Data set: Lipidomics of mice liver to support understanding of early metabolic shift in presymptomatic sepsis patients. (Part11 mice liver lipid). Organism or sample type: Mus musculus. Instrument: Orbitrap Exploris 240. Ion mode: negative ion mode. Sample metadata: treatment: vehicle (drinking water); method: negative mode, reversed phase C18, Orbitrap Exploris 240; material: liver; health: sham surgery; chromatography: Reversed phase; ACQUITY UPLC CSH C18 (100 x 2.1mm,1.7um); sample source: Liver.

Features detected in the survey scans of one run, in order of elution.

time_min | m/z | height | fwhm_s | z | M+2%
4.43 | 1097.201 | 1.3e6 | 3 | 1 | 100
4.43 | 1187.251 | 1.2e6 | 3 | 1 | -
4.43 | 1026.162 | 6.3e5 | 3 | 1 | 43
4.43 | 1025.162 | 5.4e5 | 3 | - | -
4.43 | 1115.212 | 3.2e5 | 3 | 1 | -
4.43 | 737.012 | 3.2e5 | 5 | - | -
4.43 | 736.013 | 2.9e5 | 6 | - | -
4.43 | 738.012 | 2.9e5 | 5 | - | -
4.43 | 371.066 | 2.5e5 | 5 | - | -
4.43 | 771.108 | 2.4e5 | 5 | - | -
4.43 | 718.995 | 2.3e5 | 5 | 1 | 85
4.43 | 733.015 | 2.3e5 | 5 | 1 | 89
4.43 | 855.503 | 2.3e5 | 5 | 1 | -
4.43 | 729.026 | 2.0e5 | 5 | 1 | 93
4.43 | 567.088 | 1.9e5 | 5 | - | -
4.44 | 739.012 | 5.2e5 | 5 | 1 | 52
4.44 | 815.972 | 3.9e5 | 7 | 1 | 44
4.44 | 521.083 | 3.1e5 | 5 | 1 | -
4.44 | 761.997 | 1.7e5 | 5 | 1 | -
4.44 | 565.090 | 1.5e5 | 4 | - | -
4.44 | 835.033 | 1.5e5 | 4 | - | -
4.45 | 767.988 | 1.3e6 | 5 | 1 | 24
4.45 | 755.962 | 9.2e5 | 5 | 1 | 58
4.45 | 953.122 | 8.6e5 | 5 | 1 | 82
4.45 | 784.050 | 8.4e5 | 5 | 1 | 41
4.45 | 753.964 | 7.3e5 | 5 | 1 | -
4.45 | 722.050 | 6.9e5 | 5 | 1 | 61
4.45 | 805.076 | 6.7e5 | 4 | 1 | 61
4.45 | 769.148 | 6.5e5 | 6 | 1 | 54
4.45 | 788.075 | 5.8e5 | 5 | 1 | 83
4.45 | 824.004 | 4.6e5 | 6 | 1 | 86
4.45 | 813.975 | 3.5e5 | 5 | 1 | -
4.45 | 798.101 | 3.4e5 | 5 | - | -
4.45 | 780.044 | 2.8e5 | 5 | 1 | -
4.45 | 786.999 | 2.7e5 | 7 | 1 | 67
4.45 | 800.103 | 2.6e5 | 3 | - | -
4.45 | 753.007 | 1.9e5 | 5 | 1 | -
4.45 | 778.968 | 1.5e5 | 4 | - | -
4.45 | 714.054 | 1.5e5 | 3 | - | -
4.47 | 695.130 | 8.2e5 | 5 | 1 | 40
4.47 | 618.477 | 4.1e5 | 5 | 1 | 12
4.48 | 564.344 | 6.3e5 | 5 | 1 | -
4.56 | 789.144 | 5.5e5 | 5 | 1 | 50
4.56 | 519.103 | 3.5e5 | 8 | - | -
4.59 | 341.049 | 3.1e5 | 14 | - | -
4.60 | 725.122 | 5.6e5 | 8 | 1 | 41
4.60 | 520.104 | 1.7e5 | 8 | - | -
4.60 | 744.048 | 1.5e5 | 7 | 1 | 73
4.61 | 848.058 | 5.0e5 | 6 | 1 | 88
4.61 | 858.087 | 3.2e5 | 6 | 1 | 61
4.61 | 205.840 | 1.8e5 | 18 | - | -
4.63 | 669.120 | 5.2e5 | 7 | 1 | 42
4.63 | 579.070 | 4.9e5 | 7 | 1 | 39
4.63 | 795.147 | 2.5e5 | 7 | 1 | 81
4.65 | 219.845 | 2.7e5 | 16 | - | -
4.66 | 221.842 | 1.9e5 | 51 | - | -
4.68 | 695.130 | 5.0e5 | 3 | 1 | 36
4.68 | 881.518 | 2.9e5 | 5 | 1 | -
4.69 | 887.051 | 7.4e5 | 16 | 1 | -
4.69 | 790.144 | 3.0e5 | 2 | - | -
4.70 | 791.143 | 3.1e5 | 3 | - | -
4.70 | 942.068 | 2.4e5 | 3 | - | -
4.72 | 902.117 | 9.4e5 | 10 | - | -
4.72 | 440.889 | 7.2e5 | 10 | - | -
4.72 | 904.115 | 6.2e5 | 3 | - | -
4.73 | 901.080 | 8.8e5 | 6 | - | -
4.73 | 227.495 | 6.7e5 | 6 | - | -
4.73 | 900.080 | 6.5e5 | 5 | - | -
4.73 | 887.123 | 5.9e5 | 6 | - | -
4.73 | 378.918 | 4.6e5 | 8 | - | -
4.73 | 916.080 | 4.6e5 | 7 | - | -
4.73 | 917.169 | 4.2e5 | 8 | - | -
4.73 | 915.191 | 3.9e5 | 8 | - | -
4.75 | 201.071 | 1.2e6 | 5 | - | -
4.75 | 805.096 | 1.1e6 | 5 | - | -
4.75 | 838.175 | 9.6e5 | 5 | - | -
4.75 | 581.140 | 9.5e5 | 4 | - | -
4.75 | 805.293 | 9.1e5 | 5 | - | -
4.75 | 837.175 | 9.0e5 | 5 | - | -
4.75 | 941.146 | 6.1e5 | 10 | 1 | -
4.75 | 890.171 | 5.2e5 | 6 | - | -
4.75 | 906.067 | 4.6e5 | 7 | - | -
4.75 | 845.164 | 4.5e5 | 10 | - | -
4.75 | 508.876 | 4.4e5 | 8 | - | -
4.75 | 325.184 | 4.0e5 | 6 | - | -
4.76 | 203.074 | 1.4e6 | 5 | - | -
4.76 | 828.196 | 1.3e6 | 5 | - | -
4.76 | 839.174 | 1.1e6 | 5 | 1 | 35
4.76 | 871.185 | 1.1e6 | 6 | 1 | -
4.76 | 923.141 | 1.1e6 | 8 | 1 | 59
4.76 | 242.943 | 9.2e5 | 88 | - | -
4.76 | 243.053 | 8.0e5 | 5 | - | -
4.76 | 783.188 | 7.8e5 | 6 | 1 | -
4.76 | 919.076 | 7.2e5 | 6 | - | -
4.76 | 857.116 | 5.6e5 | 6 | - | -
4.76 | 858.117 | 5.6e5 | 6 | - | -
4.76 | 507.121 | 4.8e5 | 5 | - | -
4.76 | 917.077 | 4.6e5 | 6 | - | -
4.76 | 899.080 | 4.5e5 | 6 | - | -
4.76 | 847.205 | 4.3e5 | 6 | - | -
4.77 | 903.077 | 8.0e5 | 7 | - | -
4.77 | 931.075 | 6.6e5 | 6 | - | -
4.77 | 200.802 | 5.4e5 | 5 | - | -
4.77 | 921.077 | 4.7e5 | 7 | - | -
4.77 | 849.085 | 4.5e5 | 6 | - | -
4.77 | 897.082 | 4.2e5 | 10 | - | -
4.78 | 799.163 | 9.2e5 | 8 | - | -
4.79 | 288.936 | 4.7e5 | 60 | - | -
4.79 | 848.161 | 2.6e5 | 5 | - | -
4.80 | 730.178 | 2.3e5 | 3 | - | -
4.81 | 846.166 | 2.6e5 | 5 | - | -
4.82 | 896.081 | 6.5e5 | 15 | - | -
4.82 | 903.121 | 5.1e5 | 4 | 1 | -
4.82 | 822.529 | 2.8e5 | 4 | - | -
4.82 | 857.518 | 2.4e5 | 5 | - | -
4.82 | 942.068 | 2.3e5 | 5 | - | -
4.82 | 908.062 | 1.8e5 | 7 | - | -
4.83 | 819.517 | 1.3e6 | 5 | 1 | -
4.83 | 893.155 | 3.5e5 | 5 | - | -
4.83 | 888.050 | 2.9e5 | 5 | - | -
4.83 | 918.031 | 2.6e5 | 4 | 1 | -
4.83 | 898.080 | 1.6e5 | 6 | - | -
4.83 | 945.067 | 1.6e5 | 3 | - | -
4.84 | 894.156 | 3.6e5 | 4 | 1 | 44
4.85 | 695.129 | 6.0e5 | 5 | 1 | 40
4.86 | 921.029 | 2.5e5 | 5 | - | -
4.89 | 235.926 | 1.6e5 | 3 | - | -
4.90 | 955.096 | 3.1e5 | 6 | 1 | 67
4.90 | 872.009 | 2.3e5 | 6 | 1 | 48
4.90 | 923.030 | 1.6e5 | 8 | - | -
4.91 | 924.038 | 1.3e6 | 6 | - | -
4.91 | 926.036 | 1.2e6 | 6 | 1 | 32
4.91 | 699.095 | 8.4e5 | 5 | 1 | 46
4.91 | 903.979 | 6.1e5 | 6 | - | -
4.91 | 907.977 | 5.0e5 | 6 | 1 | 27
4.91 | 787.147 | 3.8e5 | 5 | 1 | -
4.91 | 581.050 | 3.6e5 | 5 | - | -
4.91 | 940.088 | 3.3e5 | 5 | - | -
4.91 | 869.010 | 3.2e5 | 5 | 1 | -
4.91 | 570.846 | 3.0e5 | 11 | - | -
4.91 | 719.104 | 3.0e5 | 4 | - | -
4.91 | 888.033 | 2.9e5 | 3 | 1 | 59
4.91 | 872.067 | 2.8e5 | 5 | - | -
4.91 | 582.049 | 2.3e5 | 5 | 1 | -
4.91 | 965.990 | 2.1e5 | 5 | 1 | -
4.92 | 857.131 | 1.4e6 | 6 | 1 | 57
4.92 | 806.134 | 9.6e5 | 5 | 1 | 57
4.92 | 799.140 | 6.2e5 | 8 | - | -
4.92 | 919.166 | 4.8e5 | 6 | 1 | 45
4.92 | 653.089 | 4.0e5 | 5 | 1 | -
4.92 | 203.074 | 3.7e5 | 5 | - | -
4.92 | 717.105 | 3.0e5 | 5 | - | -
4.92 | 718.105 | 2.2e5 | 5 | - | -
4.92 | 963.990 | 1.9e5 | 5 | - | -
4.92 | 815.140 | 1.9e5 | 5 | - | -
4.92 | 974.020 | 1.7e5 | 5 | - | -
4.92 | 232.915 | 1.6e5 | 10 | - | -
4.92 | 719.146 | 1.6e5 | 5 | - | -
4.92 | 874.071 | 1.5e5 | 3 | - | -
4.93 | 801.140 | 3.0e5 | 9 | - | -
4.93 | 976.021 | 2.0e5 | 5 | - | -
4.93 | 892.031 | 1.7e5 | 6 | - | -
4.94 | 925.038 | 1.0e6 | 6 | - | -
4.94 | 905.979 | 8.3e5 | 6 | 1 | -
4.94 | 935.069 | 4.7e5 | 5 | 1 | -
4.94 | 934.067 | 4.2e5 | 6 | - | -
4.94 | 938.089 | 3.7e5 | 6 | 1 | -
4.94 | 871.008 | 3.4e5 | 6 | - | -
4.94 | 949.118 | 2.5e5 | 5 | - | -
4.94 | 948.118 | 2.3e5 | 5 | - | -
4.94 | 912.016 | 2.1e5 | 5 | - | -
4.94 | 937.015 | 2.0e5 | 5 | - | -
4.94 | 938.016 | 1.9e5 | 2 | 1 | -
4.94 | 941.088 | 1.9e5 | 5 | - | -
4.94 | 818.066 | 1.7e5 | 7 | 1 | -
4.95 | 890.099 | 1.6e5 | 6 | - | -
4.96 | 891.098 | 1.9e5 | 6 | - | -
4.96 | 979.131 | 1.4e5 | 7 | 1 | -
4.97 | 889.101 | 1.6e5 | 5 | - | -
4.98 | 920.031 | 1.7e5 | 7 | 1 | -
4.99 | 793.168 | 2.9e5 | 5 | - | -
4.99 | 794.172 | 2.7e5 | 5 | - | -
4.99 | 739.155 | 1.6e5 | 5 | 1 | 55
4.99 | 878.161 | 1.4e5 | 13 | - | -
5.02 | 922.559 | 2.9e5 | 6 | 1 | 20
5.03 | 829.134 | 3.9e5 | 6 | 1 | 63
5.03 | 784.492 | 3.8e5 | 5 | 1 | 15
5.03 | 669.120 | 1.5e5 | 5 | - | -
5.05 | 848.544 | 8.0e5 | 8 | 1 | 19
5.05 | 207.837 | 1.7e5 | 19 | - | -
5.09 | 803.104 | 4.2e5 | 5 | - | -
5.09 | 804.106 | 3.7e5 | 5 | 1 | 35
5.09 | 859.128 | 3.1e5 | 7 | 1 | 57
5.09 | 849.111 | 3.1e5 | 5 | 1 | 63
5.09 | 919.075 | 2.5e5 | 5 | 1 | 66
5.09 | 893.153 | 1.6e5 | 5 | 1 | 76
5.11 | 953.122 | 7.2e5 | 6 | 1 | 88
5.11 | 588.467 | 5.3e5 | 5 | 1 | -
5.11 | 817.157 | 3.6e5 | 14 | 1 | 69
5.11 | 999.129 | 2.8e5 | 6 | 1 | 78
5.11 | 727.108 | 2.6e5 | 14 | - | -
5.11 | 1069.101 | 1.7e5 | 6 | 1 | 68
5.11 | 989.098 | 1.5e5 | 5 | 1 | 77
5.11 | 1067.116 | 1.5e5 | 7 | 1 | -
5.11 | 655.066 | 1.5e5 | 5 | 1 | -
5.11 | 841.080 | 1.5e5 | 5 | 1 | 29
5.12 | 745.111 | 4.7e5 | 6 | 1 | 53
5.12 | 795.518 | 2.4e5 | 6 | 1 | -
5.12 | 346.018 | 1.9e5 | 18 | - | -
5.13 | 563.130 | 3.7e5 | 5 | 1 | 39
5.13 | 679.046 | 2.3e5 | 7 | 1 | -
5.13 | 676.046 | 1.6e5 | 7 | - | -
5.13 | 769.148 | 1.4e5 | 5 | 1 | 69
5.14 | 724.083 | 6.7e5 | 5 | 1 | 40
5.14 | 728.108 | 3.5e5 | 7 | 1 | 60
5.14 | 709.182 | 3.4e5 | 6 | 1 | 37
5.14 | 677.046 | 2.1e5 | 6 | - | -
5.14 | 738.135 | 2.1e5 | 6 | - | -
5.14 | 221.842 | 2.0e5 | 23 | - | -
5.14 | 695.997 | 1.9e5 | 7 | 1 | 50
5.14 | 678.046 | 1.8e5 | 6 | - | -
5.15 | 714.054 | 1.3e6 | 7 | 1 | 69
5.15 | 704.026 | 9.8e5 | 7 | 1 | 109
5.15 | 822.529 | 5.2e5 | 7 | 1 | -
5.15 | 461.116 | 4.1e5 | 8 | 1 | 22
5.15 | 662.084 | 3.0e5 | 6 | 1 | 44
5.15 | 311.169 | 2.3e5 | 78 | 1 | -
5.15 | 623.168 | 2.3e5 | 6 | 1 | 34
5.15 | 718.046 | 1.8e5 | 7 | 1 | -
5.15 | 739.137 | 1.8e5 | 6 | 1 | 29
5.15 | 371.066 | 1.5e5 | 7 | 1 | -
5.16 | 256.955 | 8.5e5 | 20 | - | -
5.16 | 671.099 | 6.3e5 | 6 | 1 | 55
5.16 | 881.518 | 5.1e5 | 6 | 1 | 27
5.16 | 708.021 | 3.7e5 | 7 | 1 | 23
5.16 | 219.845 | 3.5e5 | 18 | - | -
5.16 | 579.161 | 3.3e5 | 6 | 1 | 34
5.16 | 798.528 | 2.7e5 | 6 | 1 | -
5.16 | 764.037 | 2.6e5 | 7 | 1 | 79
5.16 | 576.863 | 1.9e5 | 27 | - | -
5.16 | 756.005 | 1.7e5 | 7 | - | -
5.17 | 769.502 | 5.1e5 | 7 | 1 | -
5.17 | 707.024 | 4.8e5 | 8 | - | -
5.17 | 754.008 | 1.5e5 | 7 | 1 | -
5.18 | 299.002 | 3.5e5 | 19 | - | -
5.18 | 977.170 | 3.3e5 | 5 | 1 | 76
5.23 | 829.114 | 7.0e5 | 4 | 1 | -
5.23 | 838.011 | 3.4e5 | 3 | - | -
5.23 | 205.840 | 1.7e5 | 18 | - | -
5.24 | 755.114 | 7.5e5 | 4 | 1 | 52
5.24 | 840.008 | 4.1e5 | 3 | - | -
5.25 | 954.501 | 2.9e5 | 3 | - | -
5.25 | 915.020 | 2.6e5 | 3 | - | -
5.25 | 595.100 | 2.2e5 | 3 | - | -
5.25 | 434.872 | 1.7e5 | 29 | - | -
5.25 | 920.024 | 1.4e5 | 3 | - | -
5.26 | 891.008 | 3.6e5 | 6 | 1 | 93
5.26 | 901.036 | 2.8e5 | 6 | - | -
5.27 | 833.034 | 1.3e6 | 7 | 1 | 100
5.27 | 815.141 | 8.2e5 | 7 | - | -
5.27 | 744.206 | 7.9e5 | 6 | - | -
5.27 | 805.119 | 4.9e5 | 7 | - | -
5.27 | 843.027 | 4.7e5 | 5 | 1 | 57
5.27 | 892.531 | 4.0e5 | 6 | - | -
5.27 | 872.081 | 3.7e5 | 5 | - | -
5.27 | 903.117 | 2.9e5 | 9 | - | -
5.27 | 828.152 | 2.8e5 | 8 | - | -
5.27 | 227.495 | 2.8e5 | 7 | - | -
5.27 | 917.023 | 2.8e5 | 7 | - | -
5.27 | 838.029 | 2.4e5 | 5 | - | -
5.27 | 842.029 | 2.4e5 | 6 | - | -
5.27 | 903.031 | 2.0e5 | 8 | - | -
5.28 | 802.121 | 1.5e6 | 7 | 1 | 64
5.28 | 811.128 | 1.2e6 | 6 | 1 | 41
5.28 | 816.143 | 7.3e5 | 6 | 1 | 33
5.28 | 654.087 | 6.3e5 | 5 | - | -
5.28 | 203.074 | 5.0e5 | 5 | - | -
5.28 | 928.013 | 3.1e5 | 5 | 1 | 102
5.29 | 831.112 | 1.4e6 | 8 | 1 | 94
5.29 | 203.087 | 1.2e6 | 6 | - | -
5.29 | 888.063 | 9.2e5 | 8 | 1 | 73
5.29 | 744.054 | 7.6e5 | 3 | - | -
5.29 | 835.108 | 5.2e5 | 7 | - | -
5.29 | 655.089 | 4.5e5 | 5 | - | -
5.29 | 632.493 | 2.9e5 | 5 | - | -
5.29 | 919.023 | 2.8e5 | 6 | - | -
5.29 | 916.022 | 2.7e5 | 6 | - | -
5.29 | 876.036 | 2.6e5 | 7 | - | -
5.30 | 653.088 | 7.4e5 | 6 | - | -
5.30 | 909.090 | 4.5e5 | 6 | 1 | 47
5.30 | 201.071 | 3.9e5 | 7 | - | -
5.30 | 841.031 | 3.4e5 | 5 | - | -
5.30 | 656.082 | 2.1e5 | 8 | - | -
5.31 | 771.517 | 6.7e5 | 5 | 1 | -
5.31 | 203.082 | 5.6e5 | 6 | - | -
5.31 | 865.104 | 3.6e5 | 6 | - | -
5.31 | 904.115 | 3.0e5 | 8 | - | -
5.32 | 731.176 | 3.5e5 | 13 | - | -
5.32 | 828.479 | 2.1e5 | 7 | 1 | -
5.32 | 890.450 | 1.7e5 | 5 | - | -
5.33 | 729.178 | 6.9e5 | 7 | - | -
5.33 | 801.139 | 3.5e5 | 18 | - | -
5.33 | 1046.490 | 1.9e5 | 5 | - | -
5.34 | 916.532 | 4.4e5 | 7 | 1 | 30
5.34 | 797.165 | 1.8e5 | 5 | - | -
5.34 | 966.546 | 1.6e5 | 8 | - | -
5.34 | 905.127 | 1.5e5 | 5 | - | -
5.34 | 979.506 | 1.5e5 | 5 | - | -
5.36 | 207.837 | 2.3e5 | 11 | - | -
5.36 | 249.978 | 2.2e5 | 3 | - | -
5.36 | 884.053 | 2.0e5 | 3 | - | -
5.36 | 810.036 | 1.6e5 | 14 | - | -
5.37 | 799.140 | 6.2e5 | 27 | 1 | -
5.37 | 730.178 | 4.7e5 | 10 | - | -
5.37 | 732.176 | 1.5e5 | 6 | - | -
5.38 | 1007.148 | 1.3e6 | 6 | 1 | -
5.38 | 760.492 | 5.5e5 | 7 | 1 | -
5.38 | 983.051 | 1.6e5 | 5 | - | -
5.39 | 961.147 | 1.6e5 | 5 | 1 | -
5.39 | 981.127 | 1.6e5 | 7 | 1 | 86
5.39 | 985.048 | 1.5e5 | 5 | 1 | 49
5.40 | 834.097 | 1.2e6 | 7 | 1 | 30
5.40 | 812.041 | 7.4e5 | 6 | 1 | -
5.40 | 842.127 | 7.4e5 | 5 | 1 | 35
5.40 | 1030.048 | 5.1e5 | 7 | 1 | 51
5.40 | 1028.049 | 4.4e5 | 7 | 1 | -
5.40 | 952.138 | 2.9e5 | 5 | 1 | -
5.40 | 1439.301 | 2.8e5 | 4 | 1 | 71
5.40 | 1038.076 | 2.1e5 | 7 | 1 | -
5.40 | 846.153 | 2.0e5 | 5 | 1 | 92
5.40 | 820.069 | 1.9e5 | 12 | 1 | -
5.40 | 371.066 | 1.9e5 | 14 | 1 | -
5.40 | 856.181 | 1.8e5 | 5 | - | -
5.40 | 818.030 | 1.8e5 | 4 | - | -
5.40 | 795.165 | 1.6e5 | 7 | 1 | -
5.40 | 794.168 | 1.5e5 | 5 | - | -
5.41 | 929.132 | 1.2e6 | 6 | 1 | 102
5.41 | 956.151 | 9.3e5 | 6 | 1 | 77
5.41 | 785.180 | 8.9e5 | 7 | 1 | 57
5.41 | 814.041 | 8.4e5 | 7 | 1 | 58
5.41 | 297.047 | 4.1e5 | 7 | 1 | 16
5.41 | 863.156 | 3.6e5 | 7 | 1 | -
5.41 | 877.149 | 3.6e5 | 5 | 1 | -
5.41 | 741.213 | 3.1e5 | 5 | 1 | 49
5.41 | 939.161 | 2.9e5 | 7 | 1 | 80
5.41 | 1018.020 | 2.9e5 | 5 | 1 | -
5.41 | 845.076 | 2.0e5 | 7 | 1 | 82
5.41 | 874.050 | 1.8e5 | 7 | 1 | -
5.41 | 1438.300 | 1.7e5 | 4 | - | -
5.41 | 837.043 | 1.6e5 | 5 | 1 | -
5.41 | 872.051 | 1.5e5 | 7 | 1 | -
5.41 | 224.028 | 1.4e5 | 4 | - | -
5.41 | 984.051 | 1.4e5 | 5 | - | -
5.42 | 1020.017 | 4.3e5 | 5 | 1 | 61
5.42 | 1419.376 | 2.1e5 | 5 | 1 | -
5.42 | 857.181 | 2.0e5 | 6 | - | -
5.42 | 849.114 | 1.8e5 | 5 | 1 | 72
5.42 | 793.168 | 1.7e5 | 7 | - | -
5.42 | 881.162 | 1.7e5 | 7 | 1 | -
5.42 | 1450.331 | 1.4e5 | 5 | - | -
5.43 | 827.227 | 3.1e5 | 7 | 1 | -
5.43 | 882.052 | 1.5e5 | 6 | 1 | -
5.43 | 826.148 | 1.5e5 | 6 | 1 | -
5.44 | 884.050 | 2.1e5 | 10 | - | -
5.45 | 832.513 | 2.2e5 | 7 | - | -
5.45 | 235.926 | 2.2e5 | 9 | - | -
5.45 | 205.840 | 2.0e5 | 12 | - | -
5.45 | 239.949 | 1.5e5 | 3 | - | -
5.49 | 895.084 | 2.1e5 | 7 | 1 | -
5.50 | 201.071 | 2.1e5 | 7 | - | -
5.50 | 973.487 | 1.6e5 | 5 | 1 | -
5.50 | 885.053 | 1.5e5 | 18 | - | -
5.51 | 925.505 | 6.9e5 | 6 | 1 | 20
5.51 | 798.529 | 5.2e5 | 7 | 1 | 13
5.51 | 1055.462 | 3.0e5 | 6 | 1 | -
5.51 | 993.492 | 2.3e5 | 6 | 1 | -
5.52 | 987.475 | 4.4e5 | 5 | 1 | -
5.52 | 903.114 | 2.2e5 | 7 | - | -
5.52 | 893.087 | 2.1e5 | 12 | - | -
5.53 | 789.144 | 1.2e6 | 5 | 1 | 58
5.53 | 831.113 | 6.4e5 | 6 | 1 | -
5.53 | 833.035 | 5.8e5 | 7 | 1 | 88
5.53 | 909.090 | 3.5e5 | 6 | 1 | 53
5.53 | 894.085 | 3.1e5 | 8 | - | -
5.53 | 929.014 | 2.8e5 | 5 | 1 | 55
5.53 | 1488.282 | 2.5e5 | 3 | 1 | 94
5.53 | 653.087 | 2.0e5 | 5 | - | -
5.53 | 915.475 | 1.7e5 | 4 | 1 | -
5.53 | 927.092 | 1.6e5 | 7 | 1 | -
5.53 | 1487.280 | 1.5e5 | 4 | - | -
5.54 | 888.061 | 1.5e6 | 7 | 1 | 62
5.54 | 815.138 | 5.0e5 | 5 | 1 | 69
5.54 | 802.121 | 4.5e5 | 6 | - | -
5.54 | 811.127 | 3.8e5 | 5 | 1 | 42
5.54 | 928.014 | 2.7e5 | 6 | - | -
5.54 | 744.173 | 2.6e5 | 5 | - | -
5.54 | 916.022 | 1.7e5 | 6 | 1 | 80
5.54 | 872.083 | 1.7e5 | 5 | 1 | 49
5.54 | 654.089 | 1.5e5 | 5 | - | -
5.55 | 901.038 | 3.0e5 | 5 | 1 | 71
